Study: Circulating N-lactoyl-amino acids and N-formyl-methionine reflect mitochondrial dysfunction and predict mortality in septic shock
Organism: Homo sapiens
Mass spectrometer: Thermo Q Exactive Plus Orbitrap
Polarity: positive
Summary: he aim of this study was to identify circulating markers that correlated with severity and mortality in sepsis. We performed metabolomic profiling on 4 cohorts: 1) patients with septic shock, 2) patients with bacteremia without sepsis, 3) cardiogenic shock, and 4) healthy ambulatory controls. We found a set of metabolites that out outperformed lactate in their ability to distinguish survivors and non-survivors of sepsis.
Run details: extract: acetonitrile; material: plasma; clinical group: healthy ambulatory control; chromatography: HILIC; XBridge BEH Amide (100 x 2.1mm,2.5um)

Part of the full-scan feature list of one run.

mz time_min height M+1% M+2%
378.240 4.13 6.5e4 - -
312.155 4.13 5.8e4 - -
84.081 4.13 5.7e4 - -
87.055 4.13 4.1e4 - -
496.339 4.13 3.6e4 - -
253.056 4.15 7.5e5 10 -
220.064 4.15 6.4e5 - -
136.076 4.15 5.4e5 - -
247.048 4.15 5.1e5 - -
85.028 4.15 3.8e5 - -
303.095 4.15 3.3e5 - -
281.113 4.15 2.9e5 - -
234.167 4.15 2.7e5 - -
214.144 4.15 2.5e5 - -
130.050 4.15 2.5e5 - -
203.053 4.15 2.3e5 - -
380.256 4.15 2.1e5 - -
337.142 4.15 1.9e5 - -
236.171 4.15 1.8e5 - -
578.338 4.15 1.7e5 - -
397.111 4.15 1.6e5 - -
261.094 4.15 1.5e5 - -
163.086 4.15 1.5e5 - -
174.055 4.15 1.2e5 - -
173.081 4.15 1.1e5 - -
290.035 4.15 9.9e4 - -
432.186 4.15 9.5e4 - -
583.255 4.15 8.2e4 - -
123.084 4.15 8.2e4 - -
308.172 4.15 7.4e4 - -
570.320 4.15 7.0e4 - -
409.066 4.15 6.8e4 - -
71.049 4.15 6.7e4 - -
93.021 4.15 6.6e4 - -
760.583 4.15 6.2e4 - -
457.161 4.15 6.2e4 - -
330.098 4.15 5.8e4 - -
115.095 4.15 4.7e4 - -
300.134 4.15 4.7e4 - -
392.288 4.15 4.6e4 - -
307.005 4.15 4.0e4 - -
112.087 4.15 3.9e4 - -
534.312 4.17 7.2e5 29 -
242.046 4.17 5.1e5 - -
291.031 4.17 2.9e5 - -
226.082 4.17 2.0e5 - -
646.416 4.17 2.0e5 35 -
430.161 4.17 1.8e5 - -
333.078 4.17 1.8e5 - -
257.155 4.17 1.7e5 - -
513.299 4.17 1.4e5 - -
226.024 4.17 1.3e5 - -
314.149 4.17 1.2e5 - -
296.149 4.17 1.0e5 - -
288.108 4.17 1.0e5 - -
651.371 4.17 9.4e4 43 -
204.042 4.17 9.0e4 - -
494.080 4.17 6.3e4 - -
145.076 4.17 3.9e4 - -
591.317 4.18 6.1e5 38 8
203.139 4.18 2.3e5 - -
154.061 4.18 2.0e5 - -
138.013 4.18 1.6e5 - -
135.003 4.18 1.5e5 - -
268.009 4.18 1.2e5 - -
307.019 4.18 1.1e5 - -
178.123 4.18 4.5e4 - -
325.967 4.18 4.3e4 - -
256.118 4.20 5.7e5 - -
246.108 4.20 3.4e5 - -
260.075 4.20 1.3e5 - -
223.021 4.20 1.2e5 - -
326.146 4.20 9.8e4 - -
87.093 4.20 9.0e4 - -
256.097 4.20 7.8e4 - -
89.071 4.20 7.4e4 - -
233.150 4.20 7.1e4 - -
164.074 4.20 5.0e4 - -
407.189 4.22 5.6e5 - -
385.207 4.22 1.5e5 - -
301.118 4.22 1.4e5 - -
451.214 4.22 1.2e5 - -
423.163 4.22 1.1e5 - -
285.123 4.22 1.1e5 - -
418.143 4.22 1.0e5 - -
361.166 4.22 1.0e5 - -
182.093 4.22 9.3e4 - -
182.118 4.22 5.4e4 - -
451.136 4.22 5.0e4 - -
108.081 4.22 3.8e4 - -
568.305 4.22 3.6e4 - -
341.180 4.24 4.3e5 - -
115.087 4.24 3.8e5 - -
80.948 4.24 3.4e5 - -
329.142 4.24 2.3e5 - -
173.129 4.24 2.3e5 - -
234.024 4.24 1.9e5 - -
82.945 4.24 1.4e5 - -
289.070 4.24 1.4e5 - -
117.114 4.24 1.3e5 - -
188.092 4.24 1.3e5 - -
408.179 4.24 1.2e5 - -
250.038 4.24 1.0e5 - -
154.084 4.24 9.5e4 - -
387.100 4.24 9.3e4 - -
131.278 4.24 8.3e4 - -
153.090 4.24 7.8e4 - -
511.283 4.24 7.2e4 - -
103.039 4.24 5.4e4 - -
655.297 4.24 5.3e4 - -
270.075 4.24 5.3e4 - -
351.158 4.24 4.8e4 - -
634.355 4.24 4.8e4 - -
468.237 4.24 4.6e4 - -
782.567 4.24 4.3e4 - -
187.127 4.24 4.3e4 - -
327.008 4.24 4.3e4 - -
319.136 4.26 1.0e6 - -
191.081 4.26 4.6e5 11 -
248.043 4.26 3.0e5 - -
366.187 4.26 2.3e5 - -
341.098 4.26 2.1e5 - -
355.207 4.26 1.4e5 - -
204.123 4.26 1.2e5 - -
146.980 4.26 1.2e5 - -
75.031 4.26 1.0e5 - -
180.102 4.26 9.4e4 - -
343.093 4.26 8.1e4 - -
236.022 4.26 8.1e4 - -
242.051 4.26 8.0e4 - -
291.983 4.26 7.3e4 - -
192.040 4.26 6.2e4 - -
759.572 4.26 5.2e4 - -
115.087 4.28 9.0e5 7 -
297.154 4.28 8.4e5 12 -
369.152 4.28 7.2e5 18 -
273.048 4.28 6.6e5 8 11
364.196 4.28 6.5e5 - -
176.029 4.28 4.8e5 - -
405.223 4.28 3.8e5 19 -
347.170 4.28 2.3e5 - -
392.228 4.28 1.9e5 - -
181.046 4.28 1.8e5 - -
558.291 4.28 1.4e5 32 -
217.068 4.28 1.3e5 - -
563.246 4.28 1.2e5 - -
90.055 4.28 1.1e5 - -
213.063 4.28 1.0e5 - -
103.050 4.28 1.0e5 - -
150.091 4.28 8.8e4 - -
385.126 4.28 8.2e4 - -
286.115 4.28 7.3e4 - -
192.089 4.28 7.0e4 - -
224.064 4.28 7.0e4 - -
312.144 4.28 6.6e4 - -
97.076 4.28 6.1e4 - -
672.358 4.28 6.0e4 - -
235.092 4.28 5.0e4 - -
101.035 4.28 4.1e4 - -
162.055 4.28 3.7e4 - -
187.058 4.30 6.1e5 - -
283.033 4.30 4.3e5 - -
192.102 4.30 2.6e5 12 -
184.133 4.30 1.8e5 - -
132.066 4.30 1.3e5 - -
640.369 4.30 1.1e5 - -
137.082 4.30 7.4e4 - -
93.065 4.30 7.2e4 - -
371.032 4.30 6.3e4 - -
274.165 4.30 5.9e4 - -
144.102 4.32 5.1e5 - -
289.041 4.32 2.5e5 - -
137.069 4.32 2.5e5 - -
245.077 4.32 1.5e5 - -
298.186 4.32 1.3e5 - -
277.105 4.32 1.1e5 - -
311.181 4.32 8.6e4 - -
223.108 4.32 5.8e4 - -
174.112 4.32 5.5e4 - -
275.110 4.34 5.7e5 - -
142.086 4.34 4.5e5 7 -
263.139 4.34 3.8e5 18 -
473.064 4.34 1.8e5 - -
495.046 4.34 9.1e4 - -
168.066 4.34 5.6e4 - -
160.043 4.34 4.5e4 - -
276.181 4.36 7.6e5 16 -
124.076 4.36 4.3e5 - -
413.018 4.36 4.2e5 10 -
258.074 4.36 3.3e5 12 -
228.994 4.36 3.3e5 - -
434.999 4.36 1.6e5 - -
546.255 4.36 6.3e4 - -
95.062 4.36 6.3e4 - -
428.991 4.36 5.3e4 - -
302.196 4.36 5.2e4 - -
244.968 4.36 5.2e4 - -
286.107 4.36 5.1e4 - -
172.133 4.36 4.5e4 - -
110.060 4.36 4.0e4 - -
